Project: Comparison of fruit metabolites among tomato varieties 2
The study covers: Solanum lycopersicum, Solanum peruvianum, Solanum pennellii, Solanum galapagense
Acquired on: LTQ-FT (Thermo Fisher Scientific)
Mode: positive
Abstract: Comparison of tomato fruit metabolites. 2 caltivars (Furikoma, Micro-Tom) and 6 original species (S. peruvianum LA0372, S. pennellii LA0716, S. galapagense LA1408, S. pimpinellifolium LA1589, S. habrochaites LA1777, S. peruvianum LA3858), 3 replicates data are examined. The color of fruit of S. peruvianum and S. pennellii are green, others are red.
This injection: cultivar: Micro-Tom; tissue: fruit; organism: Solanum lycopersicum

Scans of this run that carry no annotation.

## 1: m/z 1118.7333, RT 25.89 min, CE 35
458.420 (27), 509.303 (21), 528.419 (90), 640.131 (52), 648.556 (20), 666.236 (14), 706.729 (50), 794.357 (35), 809.773 (46), 829.470 (100), 870.029 (20), 920.094 (92), 938.594 (49), 956.635 (47), 1100.106 (22), 1100.827 (32)

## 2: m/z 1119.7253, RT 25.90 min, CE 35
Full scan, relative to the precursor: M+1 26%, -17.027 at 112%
529.584 (18), 653.506 (20), 751.302 (44), 776.981 (11), 795.563 (18), 830.737 (92), 853.525 (21), 854.790 (14), 890.661 (57), 913.393 (28), 957.448 (100), 1001.307 (25), 1066.142 (72), 1101.483 (49), 1102.203 (17)

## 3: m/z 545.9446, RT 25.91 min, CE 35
173.181 (6), 243.204 (8), 261.264 (7), 283.220 (6), 286.220 (8), 404.771 (38), 406.202 (15), 415.213 (11), 455.419 (14), 456.343 (5), 465.106 (9), 472.307 (48), 474.889 (10), 482.179 (8), 483.708 (20), 484.482 (6), 489.212 (23), 491.212 (14), 497.757 (100), 509.318 (33), 517.407 (6), 519.368 (9), 524.514 (31), 526.651 (10), 527.341 (27), 528.656 (12), 533.174 (70), 534.432 (42)

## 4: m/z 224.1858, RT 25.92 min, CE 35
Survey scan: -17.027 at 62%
160.917 (3), 164.189 (2), 182.956 (31), 193.158 (5), 196.017 (5), 197.041 (4), 206.068 (12), 207.089 (100), 208.110 (46), 210.157 (2), 215.128 (5)

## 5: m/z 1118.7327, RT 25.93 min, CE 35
431.248 (23), 614.480 (14), 633.294 (34), 666.466 (44), 686.463 (50), 732.323 (20), 776.417 (30), 829.225 (52), 856.329 (36), 924.526 (52), 926.314 (35), 956.191 (67), 1032.089 (53), 1064.259 (100), 1100.401 (23)

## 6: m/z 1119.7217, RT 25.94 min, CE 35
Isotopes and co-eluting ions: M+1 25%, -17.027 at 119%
325.157 (49), 557.351 (18), 664.339 (32), 702.267 (12), 721.607 (16), 795.446 (87), 804.163 (40), 834.404 (36), 913.507 (37), 939.049 (23), 967.112 (78), 1019.245 (20), 1053.947 (100), 1057.164 (10), 1075.022 (12), 1083.431 (41)

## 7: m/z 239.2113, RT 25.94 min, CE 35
87.113 (28), 94.916 (31), 99.013 (9), 111.088 (34), 133.170 (97), 137.862 (34), 141.152 (15), 146.043 (17), 153.175 (30), 166.030 (46), 166.975 (42), 169.185 (21), 170.105 (9), 180.125 (37), 187.993 (12), 193.238 (67), 194.043 (18), 195.144 (22), 197.211 (100), 197.965 (66), 199.154 (15), 203.151 (79), 204.008 (66), 205.132 (68), 211.135 (27), 217.121 (21), 223.058 (50)

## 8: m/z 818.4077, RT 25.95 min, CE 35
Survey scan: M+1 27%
290.132 (3), 308.159 (3), 415.248 (3), 454.441 (3), 455.215 (4), 472.328 (9), 571.175 (4), 642.852 (3), 666.044 (14), 678.862 (2), 679.803 (31), 680.463 (19), 688.091 (8), 690.624 (2), 722.513 (12), 727.855 (9), 736.489 (66), 744.417 (9), 745.094 (7), 764.420 (3), 769.028 (2), 777.805 (37), 778.444 (15), 786.623 (100), 795.575 (4), 800.741 (18), 801.408 (4), 808.302 (4)

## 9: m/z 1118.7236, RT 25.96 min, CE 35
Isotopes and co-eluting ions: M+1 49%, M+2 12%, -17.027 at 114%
662.696 (56), 792.999 (34), 794.291 (28), 826.752 (31), 842.523 (100), 956.441 (58), 972.439 (98), 1100.675 (55)

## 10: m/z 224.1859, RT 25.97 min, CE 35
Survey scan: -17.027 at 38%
107.973 (2), 110.022 (2), 122.024 (2), 153.091 (5), 160.105 (3), 161.073 (6), 164.149 (4), 168.209 (3), 178.161 (10), 183.081 (20), 188.237 (3), 189.099 (6), 190.106 (2), 196.053 (8), 197.022 (2), 199.054 (5), 206.121 (14), 207.068 (100), 208.086 (37)

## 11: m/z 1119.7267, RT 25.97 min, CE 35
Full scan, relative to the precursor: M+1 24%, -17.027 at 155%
377.332 (9), 652.399 (33), 659.468 (35), 750.471 (48), 763.569 (16), 795.189 (57), 802.254 (93), 811.167 (28), 817.992 (30), 913.557 (46), 939.542 (24), 957.330 (69), 977.022 (100), 1101.562 (63)

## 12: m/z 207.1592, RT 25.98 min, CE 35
89.110 (23), 145.134 (34), 151.126 (100), 189.217 (7)

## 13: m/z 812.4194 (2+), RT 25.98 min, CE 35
666.630 (11), 667.396 (10), 680.533 (46), 681.387 (40), 682.515 (3), 723.193 (7), 723.979 (14), 728.560 (4), 729.551 (3), 737.071 (64), 737.925 (100), 789.455 (28), 794.253 (7), 794.963 (9), 802.721 (3), 995.569 (5), 996.572 (4), 1066.506 (6), 1067.462 (6), 1068.495 (6), 1164.689 (4), 1165.566 (10), 1166.585 (12), 1167.573 (11), 1168.547 (3), 1222.648 (3), 1223.678 (5), 1224.650 (6)

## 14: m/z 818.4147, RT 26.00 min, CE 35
437.228 (3), 455.269 (3), 472.298 (6), 533.493 (2), 554.110 (4), 571.405 (8), 642.398 (3), 657.506 (4), 666.000 (16), 671.221 (3), 679.807 (42), 680.482 (15), 681.375 (3), 687.784 (8), 688.504 (3), 722.220 (8), 727.783 (4), 730.328 (3), 735.198 (3), 736.483 (66), 744.318 (12), 756.183 (4), 777.830 (30), 778.482 (15), 786.528 (100), 796.179 (7), 801.188 (14), 808.366 (5)

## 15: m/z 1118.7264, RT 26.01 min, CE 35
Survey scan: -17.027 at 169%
681.243 (23), 707.297 (11), 708.177 (69), 722.568 (100), 749.514 (36), 775.616 (66), 792.056 (10), 793.526 (42), 794.292 (22), 810.644 (43), 827.444 (12), 938.138 (48), 954.875 (20), 956.390 (85), 1032.155 (53), 1056.528 (14), 1100.228 (99)

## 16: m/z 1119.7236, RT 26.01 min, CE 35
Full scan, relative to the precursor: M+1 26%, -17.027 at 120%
479.233 (17), 572.387 (12), 677.576 (27), 697.435 (18), 777.672 (17), 785.395 (20), 795.241 (100), 879.698 (22), 930.830 (30), 939.116 (21), 957.656 (18), 1014.928 (10), 1073.346 (10), 1101.050 (13)

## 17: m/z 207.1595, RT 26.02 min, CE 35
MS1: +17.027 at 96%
89.054 (19), 100.995 (2), 133.151 (46), 145.093 (33), 151.079 (100), 161.117 (2), 189.179 (8)

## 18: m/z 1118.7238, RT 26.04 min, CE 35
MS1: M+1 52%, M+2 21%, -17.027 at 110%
776.333 (89), 794.356 (67), 798.383 (57), 838.502 (26), 874.867 (16), 956.480 (100), 968.335 (26), 1000.263 (12), 1073.888 (22), 1087.533 (18), 1099.807 (22), 1100.552 (33)

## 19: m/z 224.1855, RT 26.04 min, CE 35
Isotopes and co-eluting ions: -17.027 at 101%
136.085 (3), 164.046 (4), 165.151 (2), 183.125 (5), 188.019 (4), 188.924 (5), 190.150 (2), 197.131 (12), 198.121 (4), 206.251 (6), 207.159 (100), 208.151 (24)

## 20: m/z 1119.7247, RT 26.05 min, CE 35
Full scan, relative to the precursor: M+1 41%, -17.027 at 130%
612.398 (22), 668.306 (11), 719.327 (23), 795.245 (100), 810.415 (14), 873.449 (9), 957.339 (54), 1019.411 (12), 1075.003 (19), 1101.056 (18)

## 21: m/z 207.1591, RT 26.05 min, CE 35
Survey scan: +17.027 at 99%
133.130 (44), 145.092 (31), 151.071 (100), 189.105 (6), 190.991 (3), 198.046 (2)

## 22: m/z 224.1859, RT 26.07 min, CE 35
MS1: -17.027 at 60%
159.078 (3), 161.019 (3), 168.073 (3), 178.227 (2), 182.986 (50), 189.086 (3), 192.104 (4), 194.152 (2), 196.975 (3), 198.995 (3), 206.115 (7), 207.140 (100), 208.022 (41), 210.067 (4)

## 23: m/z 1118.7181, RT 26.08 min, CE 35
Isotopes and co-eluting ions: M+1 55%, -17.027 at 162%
501.295 (86), 547.263 (40), 574.241 (76), 643.167 (34), 665.241 (36), 687.400 (31), 731.399 (100), 776.427 (63), 840.680 (76), 938.457 (39), 949.098 (34), 955.988 (33), 956.611 (74), 961.303 (43), 1100.610 (59), 1101.506 (61)

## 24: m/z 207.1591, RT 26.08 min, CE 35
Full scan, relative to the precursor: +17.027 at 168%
89.118 (27), 101.067 (2), 133.152 (53), 145.087 (33), 151.151 (100), 189.083 (5), 197.983 (2)

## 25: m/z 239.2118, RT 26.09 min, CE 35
88.957 (13), 95.031 (3), 113.026 (6), 119.025 (4), 132.967 (56), 138.076 (6), 141.160 (6), 143.118 (3), 152.133 (6), 159.183 (11), 171.216 (10), 174.059 (4), 180.986 (18), 189.048 (8), 193.057 (62), 195.032 (22), 197.198 (31), 197.981 (18), 199.178 (9), 202.142 (4), 203.113 (21), 204.183 (25), 205.142 (8), 218.755 (8), 221.158 (100), 221.967 (4), 224.184 (10), 235.223 (5)

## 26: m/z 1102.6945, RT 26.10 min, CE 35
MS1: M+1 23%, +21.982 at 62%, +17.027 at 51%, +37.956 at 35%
339.258 (10), 340.158 (4), 357.427 (3), 391.341 (4), 485.425 (18), 486.383 (11), 487.475 (4), 504.243 (3), 504.987 (4), 514.167 (4), 607.461 (9), 608.268 (9), 647.298 (21), 648.293 (37), 665.229 (59), 666.241 (100), 731.180 (3), 746.414 (5), 834.527 (3), 835.466 (5), 874.539 (3), 875.547 (3), 892.579 (15), 893.469 (11), 971.517 (8), 989.436 (3), 1044.385 (18), 1084.635 (46)

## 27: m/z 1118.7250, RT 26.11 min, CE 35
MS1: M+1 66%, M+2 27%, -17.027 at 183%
438.412 (11), 541.251 (48), 667.469 (90), 671.487 (43), 697.183 (18), 729.561 (46), 793.539 (23), 920.321 (19), 938.202 (24), 956.457 (100), 973.875 (95), 1020.636 (22), 1025.737 (17), 1058.641 (25), 1082.439 (39), 1100.343 (42)

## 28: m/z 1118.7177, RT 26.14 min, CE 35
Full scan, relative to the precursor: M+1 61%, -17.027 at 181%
390.019 (40), 457.210 (83), 488.290 (44), 575.704 (37), 581.504 (68), 605.100 (25), 605.702 (17), 632.082 (28), 687.364 (34), 719.332 (44), 912.220 (60), 914.942 (14), 956.385 (100), 980.149 (58), 1082.503 (43), 1101.032 (93)

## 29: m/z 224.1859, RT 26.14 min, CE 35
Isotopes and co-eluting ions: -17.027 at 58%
183.145 (7), 193.207 (3), 196.076 (3), 207.070 (100), 208.155 (20), 210.262 (2)

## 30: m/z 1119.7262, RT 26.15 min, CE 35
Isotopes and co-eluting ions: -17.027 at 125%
705.590 (7), 777.080 (6), 794.616 (25), 795.464 (32), 827.419 (5), 892.025 (9), 921.323 (6), 939.336 (3), 957.269 (100), 969.220 (6), 985.145 (5), 988.271 (15), 1075.381 (3), 1100.589 (5), 1101.513 (30)

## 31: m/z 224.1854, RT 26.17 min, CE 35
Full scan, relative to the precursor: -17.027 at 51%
178.207 (3), 183.031 (27), 188.081 (3), 189.059 (2), 197.064 (4), 198.949 (3), 204.103 (2), 207.102 (100), 208.175 (33), 210.191 (3)

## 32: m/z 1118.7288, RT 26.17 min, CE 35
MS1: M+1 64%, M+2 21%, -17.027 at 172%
509.914 (13), 627.529 (32), 668.195 (35), 682.069 (16), 688.789 (10), 709.253 (34), 721.421 (19), 746.948 (9), 794.507 (15), 852.171 (15), 855.375 (13), 935.644 (27), 956.621 (100), 1100.015 (13)

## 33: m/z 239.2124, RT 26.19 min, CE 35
92.950 (9), 97.083 (8), 112.981 (11), 119.000 (9), 131.150 (24), 133.089 (66), 140.955 (5), 143.000 (7), 154.995 (4), 167.164 (8), 169.006 (24), 176.229 (7), 177.109 (30), 179.153 (5), 183.161 (15), 191.007 (7), 193.136 (82), 196.042 (22), 197.154 (24), 197.863 (17), 202.133 (4), 203.098 (18), 204.189 (13), 207.244 (5), 210.979 (26), 212.128 (8), 218.787 (8), 221.249 (100)

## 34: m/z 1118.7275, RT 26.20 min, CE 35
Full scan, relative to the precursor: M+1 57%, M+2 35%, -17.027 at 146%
793.692 (41), 917.571 (100), 956.376 (28), 963.826 (82), 1024.321 (25), 1082.332 (19), 1087.206 (72), 1100.525 (82)

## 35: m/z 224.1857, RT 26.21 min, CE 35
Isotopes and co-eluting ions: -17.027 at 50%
150.930 (2), 158.951 (3), 168.100 (3), 181.114 (4), 182.988 (24), 190.111 (3), 193.094 (5), 196.976 (4), 198.862 (3), 201.015 (4), 207.117 (100), 208.061 (41), 210.141 (3)

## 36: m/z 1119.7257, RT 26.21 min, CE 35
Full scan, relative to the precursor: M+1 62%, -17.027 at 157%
783.535 (10), 794.186 (13), 913.199 (15), 957.483 (100), 965.570 (13), 1057.624 (23)

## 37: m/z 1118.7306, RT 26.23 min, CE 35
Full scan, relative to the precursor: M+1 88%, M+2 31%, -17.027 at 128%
616.289 (30), 741.727 (100), 794.529 (46), 1070.361 (86), 1086.528 (46)

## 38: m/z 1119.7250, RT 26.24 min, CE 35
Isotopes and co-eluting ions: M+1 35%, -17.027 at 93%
555.637 (95), 651.818 (89), 680.763 (57), 751.278 (50), 794.896 (45), 957.564 (42), 1094.660 (99), 1100.642 (39), 1101.511 (100)

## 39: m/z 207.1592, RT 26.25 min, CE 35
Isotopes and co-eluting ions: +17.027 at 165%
89.085 (26), 133.096 (51), 145.146 (31), 151.081 (100), 189.111 (5), 190.994 (3)

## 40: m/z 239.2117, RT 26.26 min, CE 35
70.953 (7), 87.059 (9), 89.104 (10), 94.982 (4), 107.018 (7), 114.058 (3), 117.002 (4), 133.146 (38), 165.131 (20), 166.129 (5), 177.113 (10), 178.019 (6), 179.191 (5), 181.870 (10), 182.960 (43), 185.060 (18), 193.052 (41), 195.114 (20), 197.215 (31), 197.974 (25), 201.898 (4), 203.001 (18), 204.122 (6), 205.194 (7), 208.263 (18), 211.255 (12), 221.135 (100), 222.213 (23)

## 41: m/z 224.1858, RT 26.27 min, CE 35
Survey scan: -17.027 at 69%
159.875 (2), 160.976 (4), 164.952 (3), 180.087 (4), 183.086 (22), 196.197 (2), 197.017 (3), 207.055 (100), 208.069 (53), 209.243 (3)

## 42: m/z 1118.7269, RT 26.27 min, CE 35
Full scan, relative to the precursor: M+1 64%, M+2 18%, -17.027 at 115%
462.372 (41), 519.073 (88), 531.202 (87), 738.461 (27), 794.520 (55), 818.522 (50), 857.173 (100), 893.394 (30), 938.764 (74), 956.208 (23)

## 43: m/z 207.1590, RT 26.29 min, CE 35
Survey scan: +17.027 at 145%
101.122 (2), 145.166 (33), 151.115 (100), 189.111 (6)

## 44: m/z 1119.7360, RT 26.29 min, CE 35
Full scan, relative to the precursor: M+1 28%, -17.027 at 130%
645.522 (14), 655.565 (8), 682.905 (7), 695.479 (7), 700.443 (7), 705.134 (7), 795.271 (98), 847.491 (33), 849.061 (16), 892.169 (20), 893.345 (15), 925.200 (18), 939.189 (40), 957.540 (100), 994.961 (18), 1075.503 (63)

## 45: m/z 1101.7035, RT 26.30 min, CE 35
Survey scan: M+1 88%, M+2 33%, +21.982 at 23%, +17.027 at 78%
339.066 (7), 422.183 (2), 485.250 (12), 486.266 (17), 487.463 (3), 505.364 (4), 536.216 (4), 607.379 (7), 608.350 (6), 647.243 (17), 648.320 (35), 665.245 (81), 666.227 (100), 745.330 (3), 746.326 (4), 834.270 (2), 835.130 (3), 875.498 (6), 891.509 (2), 892.441 (11), 893.216 (7), 971.605 (6), 989.593 (4), 1043.113 (4), 1043.883 (4), 1044.499 (33), 1074.657 (5), 1084.552 (46)

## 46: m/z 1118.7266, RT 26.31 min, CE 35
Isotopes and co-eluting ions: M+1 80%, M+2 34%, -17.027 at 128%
430.449 (60), 681.319 (18), 761.851 (100), 956.515 (81), 1100.120 (51)

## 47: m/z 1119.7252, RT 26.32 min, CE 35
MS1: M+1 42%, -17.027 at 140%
630.590 (6), 751.131 (9), 777.895 (11), 795.320 (37), 806.486 (4), 816.807 (4), 880.615 (3), 891.084 (3), 913.101 (6), 939.448 (3), 957.273 (100), 970.524 (2), 975.138 (11), 1039.217 (10), 1091.664 (6)

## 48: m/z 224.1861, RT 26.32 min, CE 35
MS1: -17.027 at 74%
159.043 (3), 161.054 (4), 178.106 (4), 183.024 (36), 207.119 (100), 208.061 (29)

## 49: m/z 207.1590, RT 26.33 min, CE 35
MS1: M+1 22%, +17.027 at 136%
89.025 (21), 133.127 (57), 145.084 (31), 151.051 (100), 189.076 (6)

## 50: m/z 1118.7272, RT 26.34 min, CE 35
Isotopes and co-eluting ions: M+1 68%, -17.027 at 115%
441.266 (33), 661.390 (32), 672.231 (61), 673.621 (23), 795.325 (82), 870.667 (60), 1002.436 (19), 1031.839 (100)

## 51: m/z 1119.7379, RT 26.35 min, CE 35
351.318 (4), 628.127 (6), 640.507 (13), 736.326 (3), 751.413 (22), 770.210 (17), 777.308 (6), 795.241 (100), 903.256 (5), 913.119 (13), 921.419 (7), 939.428 (19), 957.189 (88), 999.319 (7), 1012.134 (4), 1061.241 (9), 1075.297 (8), 1083.194 (7)
